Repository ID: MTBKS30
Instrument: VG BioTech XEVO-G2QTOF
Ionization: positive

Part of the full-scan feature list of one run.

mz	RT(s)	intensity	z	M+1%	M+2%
141.962	8	5.4e1	-	-	-
141.957	15	5.2e1	-	-	-
97.968	21	7.5e1	-	-	-
141.957	26	5.6e1	-	-	-
97.967	30	6.5e1	-	-	-
97.968	39	7.9e1	-	-	-
84.044	53	4.7e2	-	-	-
148.062	53	1.8e2	-	-	-
102.058	53	1.9e2	-	-	-
130.052	61	8.8e1	-	-	-
111.008	69	1.5e2	-	-	-
68.997	84	1.2e2	-	-	-
111.008	103	7.2e1	-	-	-
163.037	128	2.4e2	-	-	-
163.042	132	1.7e2	-	-	-
120.080	136	5.4e2	1	16	-
103.055	137	1.2e2	-	-	-
90.054	145	1.4e2	-	-	-
90.059	147	5.0e1	-	-	-
163.039	161	6.3e2	1	14	-
710.195	162	1.8e2	-	-	-
117.029	172	8.2e1	-	-	-
265.154	173	3.3e2	-	-	-
447.114	180	1.1e2	-	-	-
163.038	186	7.2e3	1	15	-
135.044	186	6.4e2	-	-	-
355.101	186	4.3e2	1	18	-
145.027	186	8.6e2	1	12	-
89.040	187	1.4e2	-	-	-
107.047	187	6.7e1	-	-	-
163.038	204	9.2e2	1	12	-
145.025	205	8.6e1	-	-	-
179.032	205	8.2e1	-	-	-
135.045	207	6.8e1	-	-	-
163.038	214	6.9e1	-	-	-
303.049	244	5.2e3	1	19	2
229.050	246	7.0e1	-	-	-
834.275	269	8.1e2	1	40	-
509.178	303	7.0e1	-	-	-
528.197	305	1.0e2	-	-	-
527.195	306	1.4e2	-	-	-
510.173	316	1.3e2	-	-	-
591.156	319	5.7e2	-	-	-
494.186	319	9.4e1	-	-	-
493.179	320	1.5e2	-	-	-
465.173	320	3.5e1	-	-	-
625.159	332	4.4e2	1	24	-
527.202	333	7.6e1	-	-	-
607.144	335	5.0e1	-	-	-
527.175	343	1.0e2	-	-	-
483.201	353	1.3e3	1	31	-
465.183	353	9.3e1	-	-	-
527.189	397	7.2e2	-	-	-
493.184	397	1.4e2	-	-	-
494.189	399	8.5e1	-	-	-
184.068	550	8.3e1	-	-	-
184.073	591	5.9e1	-	-	-
283.263	653	1.4e2	-	-	-
149.934	676	1.8e2	-	-	-
108.907	703	3.8e1	-	-	-
106.901	707	1.4e2	-	-	-
147.931	707	1.6e2	-	-	-
149.930	720	2.4e2	-	-	-
149.932	722	1.6e2	-	-	-
147.932	744	1.6e2	-	-	-
106.905	744	8.0e1	-	-	-
149.931	751	1.8e2	-	-	-
108.906	751	9.9e1	-	-	-
106.904	755	5.9e1	-	-	-
97.967	804	1.1e2	-	-	-
141.953	805	5.4e1	-	-	-
97.969	808	1.6e2	-	-	-
97.967	817	1.4e2	-	-	-
141.960	818	1.5e2	-	-	-
97.969	821	1.6e2	-	-	-
141.958	824	1.2e2	-	-	-
97.965	827	8.2e1	-	-	-
141.961	829	8.4e1	-	-	-
97.969	830	1.6e2	-	-	-
97.967	838	1.5e2	-	-	-
97.970	840	1.1e2	-	-	-
141.959	841	1.4e2	-	-	-
141.957	847	9.2e1	-	-	-
97.968	848	1.4e2	-	-	-
141.960	849	7.7e1	-	-	-
97.965	853	8.2e1	-	-	-
141.957	856	7.7e1	-	-	-
97.969	857	9.7e1	-	-	-
141.957	859	8.4e1	-	-	-
97.968	860	1.3e2	-	-	-
141.957	866	1.1e2	-	-	-
97.968	869	1.2e2	-	-	-
141.957	877	9.2e1	-	-	-
97.967	883	8.6e1	-	-	-
141.965	884	3.2e1	-	-	-
97.968	887	1.3e2	-	-	-
141.958	890	7.3e1	-	-	-
97.962	893	3.9e1	-	-	-
